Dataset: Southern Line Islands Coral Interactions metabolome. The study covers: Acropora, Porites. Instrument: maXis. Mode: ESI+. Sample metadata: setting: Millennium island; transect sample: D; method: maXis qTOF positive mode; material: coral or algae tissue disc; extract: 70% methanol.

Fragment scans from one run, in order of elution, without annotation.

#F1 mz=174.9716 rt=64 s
174.9708 (100), 156.9590 (89), 138.9512 (83), 122.9484 (75), 140.9509 (67), 157.9646 (65), 120.9527 (50), 170.9858 (46), 97.9509 (40), 124.9708 (35), 136.9712 (34), 131.0867 (33), 154.9831 (33), 158.9803 (30), 149.0547 (29), 155.9733 (29), 116.9259 (28), 122.0160 (24)

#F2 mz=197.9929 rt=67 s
174.9748 (100), 140.9584 (76), 156.9618 (73), 138.9506 (63), 175.9691 (62), 138.1337 (52), 105.9516 (48), 120.9506 (44), 158.9658 (43), 105.9290 (39), 194.9855 (38), 116.9744 (32), 192.9786 (32), 116.9303 (31), 122.9479 (29), 131.9428 (26), 176.9791 (18), 158.0383 (12)

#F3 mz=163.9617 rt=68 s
120.0796 (100), 116.9712 (42), 116.9346 (38), 146.0590 (38), 125.9854 (37), 99.9605 (36), 91.0548 (31), 133.9827 (30), 126.9658 (28), 140.9503 (28), 104.9277 (26), 131.0641 (22), 152.8819 (13), 153.1355 (10)

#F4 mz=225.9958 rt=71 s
138.9617 (100), 184.9659 (80), 104.9605 (63), 140.9926 (61), 179.0527 (56), 192.9589 (50), 116.9258 (49), 101.9460 (48), 105.9330 (48), 118.9662 (44), 174.9880 (44), 113.1095 (43), 144.9189 (41), 176.9708 (40), 141.0635 (38), 181.0530 (36), 120.9476 (33), 147.9002 (32)

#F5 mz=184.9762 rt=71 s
98.9594 (100), 142.9855 (70), 152.9530 (62), 143.9812 (51), 123.0117 (43), 106.9607 (41), 133.9809 (40), 120.9591 (39), 176.9867 (39), 130.9416 (38), 118.9665 (38), 156.9465 (38), 166.9707 (37), 100.9569 (36), 134.9405 (36), 97.9567 (35), 131.0730 (34), 146.0592 (32)

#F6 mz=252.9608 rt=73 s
234.9498 (100), 198.9300 (75), 216.9425 (58), 200.9497 (45), 183.9082 (36), 169.0057 (35), 113.0947 (31), 235.9505 (31), 226.0085 (30), 115.9593 (30), 166.9627 (27), 167.9182 (27), 193.0861 (27), 155.9185 (27), 191.9759 (27), 199.9156 (27), 236.9419 (27), 213.9249 (26)

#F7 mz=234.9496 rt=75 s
198.9326 (100), 212.9221 (98), 150.9635 (93), 157.9157 (93), 216.9370 (88), 152.9492 (86), 120.9807 (78), 136.9736 (78), 136.9177 (76), 138.9630 (75), 109.0011 (71), 134.9431 (71), 196.9330 (70), 143.9217 (66), 140.0420 (64), 178.9199 (63), 183.9382 (63), 198.9097 (63)

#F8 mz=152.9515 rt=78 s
116.9324 (100), 122.9964 (60), 134.9384 (48), 107.0648 (19), 119.0250 (5)

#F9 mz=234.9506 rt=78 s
234.9513 (100), 198.9297 (92), 138.9630 (46), 152.9507 (45), 146.9169 (44), 232.9704 (41), 145.1036 (35), 113.9706 (32), 97.0098 (32), 219.9462 (32), 98.9245 (31), 140.0561 (31), 180.9176 (31), 120.9763 (30), 212.9279 (30), 223.8805 (29), 104.9597 (28), 116.9884 (28)

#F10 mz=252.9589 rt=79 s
216.9386 (100), 234.9500 (66), 198.9221 (57), 138.9630 (43), 163.9192 (32), 164.9682 (32), 218.9424 (32), 235.9548 (30), 149.9211 (29), 140.9550 (28), 117.0680 (26), 219.8871 (25), 165.8949 (24), 95.0478 (24), 116.9281 (24), 230.9062 (23), 133.0975 (23), 217.9348 (23)

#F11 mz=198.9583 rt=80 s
174.9713 (100), 156.9609 (77), 158.9674 (72), 138.9500 (69), 57.9295 (52), 176.9795 (48), 116.9308 (42), 140.9573 (37), 176.9626 (37), 136.9409 (33), 134.9406 (32), 152.9605 (31), 125.0955 (30), 157.9681 (30), 135.9459 (29), 169.0809 (21), 194.9437 (14), 116.9754 (9)

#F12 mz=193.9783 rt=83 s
96.9411 (100), 186.9220 (91), 158.9202 (86), 120.9237 (84), 125.0154 (82), 154.9063 (81), 174.9330 (70), 116.9345 (67), 130.9296 (58), 174.9698 (56), 134.9384 (54), 157.1388 (37)

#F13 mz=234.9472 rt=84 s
138.9639 (100), 156.9745 (60), 178.9278 (59), 216.9393 (58), 200.9274 (53), 176.9340 (52), 116.9345 (51), 210.9200 (51), 154.9782 (49), 198.9273 (44), 206.9328 (42), 169.8764 (38), 127.0105 (37), 168.9619 (36), 195.9064 (36), 146.9603 (35), 166.9629 (31), 174.9698 (28)

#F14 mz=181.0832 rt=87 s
101.9502 (100), 130.9592 (53), 95.9716 (49), 118.9425 (42), 153.0442 (41), 134.9384 (36), 99.9306 (29), 139.1813 (20)

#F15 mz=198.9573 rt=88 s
156.9590 (100), 138.9467 (81), 174.9758 (76), 116.9270 (45), 149.9868 (44), 116.9732 (39), 122.9676 (39), 120.9521 (38), 140.9478 (38), 152.9605 (36), 194.9881 (35), 158.9659 (32), 139.9477 (31), 178.9171 (30), 137.9606 (25), 106.9947 (19), 175.0330 (7)

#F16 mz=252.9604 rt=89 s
234.9496 (100), 216.9397 (61), 119.0445 (54), 198.9268 (54), 166.9639 (52), 138.9607 (46), 140.1150 (45), 168.9905 (41), 201.9302 (40), 236.9442 (40), 156.9742 (39), 164.0161 (39), 142.9992 (39), 185.9384 (39), 234.8973 (39), 237.9453 (35), 158.9303 (32), 180.9117 (32)

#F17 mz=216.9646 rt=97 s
162.9373 (100), 155.9661 (44), 178.9387 (43), 106.0664 (39), 119.0164 (39), 158.9630 (39), 198.9184 (36), 136.9155 (33), 182.9369 (33), 135.0681 (32), 116.9314 (31), 138.9444 (31), 176.9951 (31), 166.9091 (30), 177.9045 (30), 178.0081 (30), 165.0630 (29), 96.9981 (28)

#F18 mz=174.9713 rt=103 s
156.9637 (100), 174.9713 (66), 140.9570 (54), 120.9405 (28), 138.9488 (28), 155.0546 (27), 157.9630 (27), 158.9702 (27), 94.0664 (27), 120.9524 (25), 116.9288 (24), 120.9495 (20), 150.9462 (14), 122.9455 (13), 140.8792 (6)

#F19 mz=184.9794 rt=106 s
133.9760 (100), 98.9589 (83), 126.9656 (73), 116.9688 (72), 100.9594 (64), 120.9501 (57), 88.9509 (55), 106.9638 (53), 122.9500 (50), 121.9501 (47), 97.9509 (45), 152.9531 (45), 158.9563 (45), 100.9878 (44), 115.9659 (44), 171.0743 (42), 173.0061 (42), 118.9653 (41)

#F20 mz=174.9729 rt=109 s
156.9606 (100), 174.9694 (45), 138.9527 (37), 122.9500 (28), 96.9921 (22), 106.9877 (22), 158.9600 (21), 139.9469 (21), 120.9521 (19), 110.0424 (14), 157.8956 (12), 140.9738 (11), 140.9478 (10), 139.0498 (7), 144.1462 (7)

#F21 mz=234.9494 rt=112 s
198.9292 (100), 216.9428 (73), 234.9490 (56), 138.9560 (54), 170.9573 (54), 146.9604 (52), 176.9844 (51), 139.8795 (50), 216.9060 (50), 143.9599 (47), 192.8818 (45), 214.9511 (44), 208.9476 (43), 226.8444 (43), 205.9491 (42), 212.9395 (39), 174.9830 (35), 156.9742 (33)

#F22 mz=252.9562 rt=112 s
234.9422 (100), 198.9259 (92), 167.9165 (51), 236.9486 (44), 198.9462 (42), 169.0215 (39), 216.9406 (39), 149.0378 (38), 199.9300 (36), 178.9305 (35), 194.9077 (35), 153.0665 (32), 213.0237 (32), 235.9431 (32), 243.1341 (32), 101.9803 (29), 136.9177 (29), 120.9763 (26)

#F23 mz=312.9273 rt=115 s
312.9295 (100), 258.8966 (78), 230.9274 (61), 295.9132 (61), 155.0873 (58), 274.8712 (58), 201.8454 (56), 126.9410 (55), 99.0433 (52), 173.9342 (51), 260.9105 (50), 266.9308 (46), 273.8953 (45), 105.0317 (44), 197.9425 (44), 198.9041 (42), 294.9174 (41), 276.9085 (39)

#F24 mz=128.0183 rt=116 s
116.9305 (100), 118.9317 (36), 117.9267 (29), 85.4244 (7)

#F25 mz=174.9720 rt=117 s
156.9596 (100), 138.9508 (66), 174.9757 (54), 132.9667 (29), 134.9408 (29), 122.9447 (27), 133.9762 (26), 158.9650 (26), 120.9427 (25), 140.9487 (25), 120.9260 (24), 148.9577 (21), 152.9484 (21), 92.9024 (21), 170.9574 (19), 157.0915 (16)

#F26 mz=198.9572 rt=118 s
138.9579 (100), 156.9635 (71), 174.9714 (64), 116.9310 (35), 140.9676 (30), 134.9416 (29), 176.9775 (29), 150.9758 (28), 145.0606 (27), 158.9682 (24), 116.0046 (23), 196.9219 (23), 171.0329 (23), 164.9862 (22), 154.9139 (21), 157.9580 (21), 104.9583 (20), 120.9479 (20)

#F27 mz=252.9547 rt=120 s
234.9458 (100), 198.9277 (66), 236.9502 (40), 252.9512 (28), 113.9941 (24), 130.0158 (24), 222.9852 (24), 219.0381 (23), 232.9614 (23), 165.9052 (22), 208.9218 (22), 218.8820 (21), 201.9218 (20), 156.9668 (20), 216.9384 (18), 235.9418 (18), 105.9803 (18), 174.9647 (18)

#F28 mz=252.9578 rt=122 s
198.9274 (100), 234.9528 (88), 235.9480 (58), 236.9442 (50), 194.0169 (42), 216.9405 (40), 208.8960 (38), 95.0886 (37), 136.1133 (36), 146.9123 (36), 138.9638 (35), 166.9606 (34), 145.0846 (33), 174.9279 (33), 183.9060 (33), 140.8961 (32), 118.9426 (32), 243.9202 (31)

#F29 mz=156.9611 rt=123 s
133.9772 (100), 106.9900 (59), 143.9911 (33), 115.9673 (30), 142.9851 (27), 144.9816 (27), 101.9503 (25), 152.9534 (24), 125.9721 (24), 148.1403 (24), 100.9560 (23), 124.9711 (23), 106.9599 (22), 97.9590 (21), 116.9756 (21), 156.9619 (19), 154.9115 (15), 144.0341 (10)

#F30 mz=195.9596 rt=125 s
156.9669 (100), 174.9754 (69), 141.9636 (54), 138.9558 (49), 147.9709 (47), 112.9723 (36), 87.9408 (34), 122.9502 (31), 120.9414 (28), 118.9600 (27), 180.9438 (27), 132.9095 (23)

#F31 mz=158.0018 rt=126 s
115.9663 (100), 97.9570 (56), 155.0627 (50), 106.9600 (47), 124.9720 (47), 142.9756 (42), 130.0682 (39), 116.9327 (38), 120.9195 (37)

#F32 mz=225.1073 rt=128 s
138.9600 (100), 156.9767 (43), 196.9162 (40), 111.0490 (38), 127.9769 (37), 110.9777 (31), 168.9491 (30), 103.0484 (30), 144.9407 (30), 106.0233 (29), 151.9310 (26), 166.9656 (26), 174.9778 (25), 199.0586 (25), 104.9583 (22), 120.9522 (22), 139.9596 (21), 164.9299 (20)

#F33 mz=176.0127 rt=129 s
138.9498 (100), 156.9594 (65), 140.9574 (60), 122.9498 (53), 120.9281 (44), 116.9743 (39), 92.9043 (35), 120.9528 (35), 143.0777 (35), 146.9628 (35), 136.9457 (35), 139.9455 (34), 87.9388 (33), 148.9455 (33), 70.9344 (32), 101.9462 (32), 158.9617 (28), 157.9582 (24)

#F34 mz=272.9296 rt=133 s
214.9308 (100), 109.0988 (61), 207.9592 (60), 185.9765 (55), 220.9362 (54), 163.1379 (51), 216.9517 (51), 133.9669 (50), 221.9224 (49), 253.1317 (48), 155.1196 (47), 257.9229 (44), 234.9462 (43), 198.9267 (41), 212.9164 (41), 152.9533 (40), 269.9146 (38), 207.9821 (36)

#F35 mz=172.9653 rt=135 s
156.9612 (100), 120.9501 (40), 134.9397 (32), 116.9305 (22), 138.9617 (21), 156.9967 (21), 117.9310 (20), 157.9583 (19), 133.9277 (19), 92.9005 (18), 153.0099 (17), 152.9508 (16), 171.0901 (14), 133.9761 (7), 116.9884 (6), 126.9119 (6), 97.9904 (6)

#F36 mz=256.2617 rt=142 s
236.9434 (100), 98.9741 (55), 242.9264 (54), 200.9289 (46), 252.8215 (46), 164.9223 (45), 172.9801 (45), 220.8801 (45), 119.0837 (43), 171.0043 (43), 234.9589 (43), 109.1009 (42), 138.9655 (41), 194.9578 (40), 183.8951 (39), 198.9239 (39), 199.9164 (39), 131.0004 (38)

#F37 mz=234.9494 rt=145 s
198.9232 (100), 186.9195 (57), 166.9631 (56), 154.9337 (55), 176.8892 (52), 128.0467 (50), 121.0617 (46), 160.9313 (45), 184.9411 (45), 138.9678 (40), 212.9367 (39), 176.9447 (37), 200.9276 (37), 201.2521 (34), 214.9483 (33), 218.9350 (33), 207.9190 (31), 182.9032 (29)

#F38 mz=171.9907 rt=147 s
116.9312 (100), 117.9613 (68), 124.0005 (52), 100.9539 (45), 138.9487 (44), 118.0585 (42), 156.9717 (36), 134.9406 (32), 141.0022 (32), 166.9476 (30), 133.9784 (29)

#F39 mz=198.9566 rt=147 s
156.9767 (100), 138.9494 (90), 174.9712 (75), 156.9597 (69), 139.9502 (64), 175.9796 (52), 109.0613 (50), 116.9309 (48), 130.0203 (47), 152.9483 (46), 172.8884 (44), 176.9844 (44), 140.9574 (43), 168.9258 (43), 136.9760 (41), 132.9391 (39), 120.9522 (38), 158.9654 (36)

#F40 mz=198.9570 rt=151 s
156.9565 (100), 122.9495 (97), 138.9536 (95), 174.9738 (89), 147.9973 (51), 139.9502 (49), 152.9532 (49), 168.9646 (47), 106.9537 (46), 140.9638 (45), 116.9734 (44), 134.9408 (41), 157.9583 (41), 120.9501 (40), 136.9830 (40), 175.9718 (40), 146.9725 (39), 176.9765 (38)

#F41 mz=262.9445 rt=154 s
244.9308 (100), 226.9240 (64), 202.0180 (51), 204.9106 (47), 168.0656 (44), 231.9539 (44), 160.9995 (43), 196.9554 (43), 101.9442 (39), 177.9416 (37), 198.9379 (31), 221.9491 (31), 232.9553 (29), 219.0322 (28), 239.8804 (27), 174.9700 (26), 201.8964 (23), 195.9483 (22)

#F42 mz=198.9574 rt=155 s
138.9527 (100), 156.9613 (100), 158.9679 (79), 120.9522 (62), 140.9574 (47), 174.9676 (42), 133.9623 (39), 179.9009 (35), 136.9340 (33), 168.9184 (29), 196.9441 (28), 163.9040 (26), 168.9594 (7)

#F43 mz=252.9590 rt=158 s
234.9475 (100), 216.9383 (98), 198.9201 (89), 96.9355 (59), 235.9513 (52), 160.9442 (51), 200.9230 (50), 217.9323 (50), 179.9199 (48), 235.9269 (46), 186.9334 (40), 236.9521 (40), 202.8707 (38), 182.9789 (36), 199.9276 (33), 128.9539 (29), 165.9567 (28), 156.9720 (27)

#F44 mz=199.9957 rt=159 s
138.9524 (100), 156.9566 (87), 174.9700 (79), 176.9659 (75), 120.9544 (63), 116.9325 (53), 110.9715 (44), 140.9621 (44), 96.9412 (42), 116.9712 (41), 194.9911 (40), 122.9479 (39), 158.9682 (37), 158.8250 (34), 87.9519 (32), 106.9908 (32), 158.1360 (32), 175.9718 (28)

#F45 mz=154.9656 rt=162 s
124.9778 (100), 115.9682 (78), 106.9579 (54), 112.0202 (51), 97.9550 (49), 138.9491 (41), 116.9326 (37), 128.9560 (34), 121.0903 (29)

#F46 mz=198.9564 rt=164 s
174.9699 (100), 138.9557 (98), 156.9665 (55), 106.9908 (48), 157.9608 (44), 165.9744 (42), 129.0645 (40), 124.9176 (39), 140.9551 (38), 116.9305 (38), 119.9606 (35), 168.0733 (34), 116.9755 (33), 176.9633 (32), 163.9295 (32), 158.9664 (30), 186.9386 (30), 118.9035 (27)

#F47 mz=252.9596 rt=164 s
234.9534 (100), 198.9201 (66), 194.9078 (57), 126.9680 (50), 131.0847 (47), 138.9561 (47), 150.9636 (47), 200.9342 (47), 199.9104 (46), 200.9153 (46), 217.9379 (43), 160.9212 (41), 116.9260 (39), 216.9367 (39), 46.9907 (36), 152.0730 (35), 208.9765 (35), 158.9270 (34)

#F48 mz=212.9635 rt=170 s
104.9538 (100), 138.9622 (62), 97.9550 (55), 155.0627 (48), 139.9480 (46), 155.0874 (46), 160.9137 (45), 90.8972 (43), 152.9509 (42), 156.9696 (41), 170.9653 (41), 166.9554 (39), 184.9601 (37), 154.9561 (36), 120.9479 (32), 162.9296 (30)

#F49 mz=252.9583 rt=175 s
216.9351 (100), 234.9559 (79), 198.9259 (47), 252.9570 (41), 150.0235 (38), 193.9863 (36), 158.9252 (33), 199.9356 (32), 182.9139 (26), 135.8416 (25), 184.9708 (24), 149.0184 (23), 177.9043 (23), 140.9148 (21), 168.9775 (19), 218.9393 (19), 115.9638 (18), 201.2125 (11)

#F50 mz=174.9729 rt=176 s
174.9712 (100), 138.9509 (95), 156.9589 (55), 157.9594 (53), 158.9663 (41), 124.9733 (40), 116.9756 (36), 142.9779 (36), 133.9831 (33), 140.9528 (32), 156.9943 (32), 122.9439 (29), 139.9556 (29), 158.9502 (29), 134.9386 (29), 157.9084 (26), 124.8977 (22), 159.0283 (15)

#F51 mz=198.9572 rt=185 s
156.9619 (100), 176.9771 (37), 120.9504 (32), 152.9499 (30), 113.9729 (29), 106.9919 (28), 167.9596 (28), 193.9754 (28), 53.0300 (27), 115.9832 (25), 138.9531 (25), 140.9587 (24), 174.9715 (24), 134.9409 (23), 135.9716 (23), 165.0808 (7)

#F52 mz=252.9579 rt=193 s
234.9458 (100), 198.9281 (96), 216.9352 (87), 206.9557 (56), 234.9504 (46), 165.9282 (44), 191.9486 (43), 200.9359 (42), 116.9324 (39), 236.9460 (38), 245.1025 (38), 236.9731 (35), 152.9483 (33), 208.9303 (27), 238.2493 (24), 189.0560 (23), 218.9349 (23), 188.1923 (21)

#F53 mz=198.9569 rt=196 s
156.9625 (100), 138.9516 (48), 158.9704 (46), 140.9557 (44), 118.1386 (30), 122.9523 (28), 96.9353 (27), 175.9683 (27), 135.9553 (26), 119.9017 (25), 136.0528 (24), 150.9464 (22), 152.9532 (22), 170.9599 (20), 174.9760 (18), 188.9685 (18), 120.9544 (16), 176.9714 (16)

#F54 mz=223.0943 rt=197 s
184.9678 (100), 99.9884 (65), 166.9553 (65), 182.1476 (57), 135.9367 (54), 166.0000 (54), 206.1492 (51), 141.9753 (46), 161.9706 (46), 138.9725 (45), 193.9586 (44), 153.9987 (40), 156.8845 (39), 204.0646 (39), 192.9233 (38), 156.9643 (36), 158.9830 (36), 175.1437 (36)

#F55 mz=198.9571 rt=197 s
156.9654 (100), 122.9485 (67), 174.9686 (63), 138.9500 (63), 120.9527 (43), 140.9618 (32), 82.8866 (27), 130.1247 (26), 140.9809 (25), 101.9502 (24), 154.9262 (23), 116.9302 (22), 121.0003 (22), 158.9678 (21), 150.9659 (21), 196.0039 (21), 176.9340 (20), 123.9495 (19)

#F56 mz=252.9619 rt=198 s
198.9293 (100), 215.9004 (64), 234.9500 (63), 180.9247 (60), 155.9733 (58), 156.9822 (56), 174.9198 (53), 216.9433 (52), 199.9215 (50), 132.9551 (48), 164.9093 (48), 201.9217 (48), 235.9569 (48), 166.9527 (47), 195.9064 (44), 133.9714 (41), 156.9542 (41), 133.9207 (35)

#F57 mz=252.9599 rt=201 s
198.9311 (100), 216.9379 (56), 119.0490 (44), 176.9370 (44), 176.8946 (42), 102.9677 (40), 174.9201 (40), 194.9329 (40), 195.9819 (36), 219.8993 (36), 234.9550 (36), 182.9303 (35), 117.0682 (32), 178.9041 (32), 117.9312 (31), 146.9751 (31), 154.9983 (31), 184.9683 (30)

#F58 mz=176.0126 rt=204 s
156.9616 (100), 138.9495 (78), 96.9354 (36), 152.9460 (34), 134.9409 (33), 169.0191 (33), 144.9600 (31), 174.0052 (30), 116.9748 (29), 158.1185 (29), 160.9668 (29), 106.9908 (28), 137.0739 (28), 120.9545 (27), 103.0545 (27), 131.1235 (26), 135.9995 (26), 139.9597 (25)

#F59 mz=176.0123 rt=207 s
138.9510 (100), 156.9606 (81), 136.9691 (70), 116.9950 (56), 68.8861 (55), 122.9480 (54), 121.9679 (49), 124.9444 (46), 155.0404 (45), 141.9574 (43), 159.0886 (41), 130.0591 (40), 139.9544 (40), 122.0624 (39), 116.9713 (36), 91.9763 (34), 116.9283 (33), 138.9820 (16)

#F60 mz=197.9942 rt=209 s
174.9723 (100), 158.9686 (78), 176.9871 (77), 122.9469 (76), 156.9640 (75), 138.9523 (63), 123.0891 (44), 118.9295 (41), 140.9621 (40), 106.9928 (39), 168.9646 (38), 158.9512 (37), 175.9802 (37), 102.9494 (36), 139.9502 (32), 157.9007 (32), 120.9537 (31), 157.9558 (31)

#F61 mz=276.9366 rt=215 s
234.9508 (100), 198.9342 (81), 186.0226 (71), 192.8792 (58), 167.9985 (56), 164.9478 (52), 165.9719 (50), 216.9430 (50), 219.0529 (50), 171.0095 (49), 165.9001 (46), 200.9501 (44), 133.0081 (42), 159.1362 (42), 253.9176 (39), 252.9164 (37), 112.9870 (33), 120.0761 (33)

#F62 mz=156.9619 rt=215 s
133.9767 (100), 113.0335 (52), 88.9552 (47), 146.9605 (40), 116.9295 (40), 152.9508 (40), 128.9537 (39), 134.9415 (34), 142.9802 (34), 128.0603 (30), 142.0631 (30), 143.0682 (30), 115.0505 (29), 148.9626 (29), 138.9514 (22), 143.1778 (16)

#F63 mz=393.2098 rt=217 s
393.2080 (100), 149.0212 (14), 150.0311 (14), 260.8628 (14), 337.8815 (14), 166.0875 (13), 274.1100 (13), 293.8928 (13), 333.3021 (12), 350.8595 (12), 354.8561 (12), 202.0155 (11), 306.2311 (11), 266.0736 (11), 304.9334 (11), 373.8844 (10), 321.7083 (10), 341.8552 (10)

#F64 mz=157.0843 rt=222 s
124.9779 (100), 88.9535 (53), 107.9690 (43), 116.9758 (38), 134.9411 (38), 140.9506 (38), 142.0634 (37), 110.0073 (36), 121.0642 (34), 143.0757 (26), 139.0033 (25), 120.9372 (18)

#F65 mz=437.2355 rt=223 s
437.2332 (100), 214.1265 (21), 408.8271 (18), 317.8927 (17), 349.8647 (17), 158.9305 (16), 337.9143 (16), 261.1456 (14), 394.3970 (14), 368.8807 (13), 306.9977 (12), 292.8495 (12), 345.1010 (11), 354.9155 (10), 358.6867 (10), 202.9783 (10), 354.9498 (9), 375.1746 (9)

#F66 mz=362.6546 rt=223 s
164.0690 (100), 319.3849 (43), 250.0975 (41), 270.0522 (38), 252.8724 (36), 210.0772 (34), 241.9071 (34), 312.8807 (34), 157.0942 (33), 164.9173 (32), 223.8720 (31), 234.9496 (30), 167.1459 (29), 245.1310 (29), 287.9689 (29), 343.1406 (29), 297.8708 (27), 316.3687 (26)

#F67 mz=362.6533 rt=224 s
138.0882 (100), 279.8932 (48), 298.8916 (47), 289.0335 (42), 297.9049 (42), 345.2487 (42), 271.1080 (40), 247.1354 (38), 303.1424 (38), 338.9174 (38), 234.9433 (37), 302.0656 (37), 185.1198 (36), 207.0647 (36), 164.0704 (36), 315.1129 (36), 319.8970 (36), 205.0135 (35)

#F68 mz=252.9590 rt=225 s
198.9290 (100), 199.9295 (45), 150.9978 (41), 235.9511 (41), 200.9248 (40), 140.9244 (35), 234.9451 (35), 107.0814 (34), 97.9747 (34), 216.9433 (33), 81.0524 (30), 130.9776 (30), 198.1219 (29), 168.9699 (26), 142.0086 (24), 252.9608 (23), 152.8086 (21), 132.8222 (20)

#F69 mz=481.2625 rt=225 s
481.2588 (100), 194.1222 (13), 346.8776 (13), 177.0241 (11), 420.3352 (11), 421.0741 (10), 411.0751 (10), 291.8758 (9), 195.0884 (9), 147.0859 (9), 273.0692 (9), 311.1611 (9), 379.3568 (8), 402.8404 (8), 475.8145 (7), 426.8318 (7), 378.9654 (6), 393.1445 (6)

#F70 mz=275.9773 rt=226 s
234.9478 (100), 184.1095 (96), 154.0688 (58), 105.9393 (49), 46.0001 (48), 186.1257 (48), 274.1787 (46), 198.9243 (45), 152.9557 (44), 201.9303 (42), 216.9341 (42), 174.9910 (37), 216.9546 (37), 136.9178 (36), 141.9563 (34), 116.9217 (31), 175.0252 (30), 194.9133 (18)

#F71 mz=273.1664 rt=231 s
234.9462 (100), 273.1689 (76), 235.9265 (57), 135.1698 (55), 176.9447 (51), 244.9375 (50), 160.8934 (48), 165.0092 (47), 216.9394 (41), 147.0835 (39), 149.0938 (36), 179.1170 (36), 181.0882 (36), 198.9362 (36), 228.9658 (36), 187.1236 (34), 194.0972 (33), 59.9109 (32)

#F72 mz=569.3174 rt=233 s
569.3130 (100), 476.8445 (29), 458.4757 (26), 107.0300 (20), 362.9511 (20), 406.4601 (20), 476.7837 (20), 415.4655 (19), 400.4835 (19), 446.7260 (19), 499.8279 (19), 473.7855 (17), 496.8022 (17), 372.3157 (16), 525.9688 (16), 289.1250 (15), 428.3221 (15), 440.9021 (15)

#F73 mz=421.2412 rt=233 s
421.2366 (100), 123.1158 (54), 258.9598 (50), 241.1060 (49), 299.3014 (49), 310.8491 (48), 206.9303 (47), 250.8350 (45), 353.2007 (40), 324.2655 (39), 249.8903 (36), 349.2140 (36), 234.1083 (33), 358.8638 (29), 313.1976 (28), 332.8878 (27), 338.8771 (20), 298.1387 (19)

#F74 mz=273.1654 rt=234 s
184.1153 (100), 185.1184 (99), 128.0604 (80), 103.0344 (69), 142.9613 (68), 156.0806 (63), 186.1179 (58), 198.9386 (58), 185.8953 (56), 187.1130 (56), 209.0055 (56), 136.9482 (54), 138.9656 (54), 173.1165 (52), 208.9566 (51), 129.0104 (49), 173.9082 (48), 188.9716 (48)
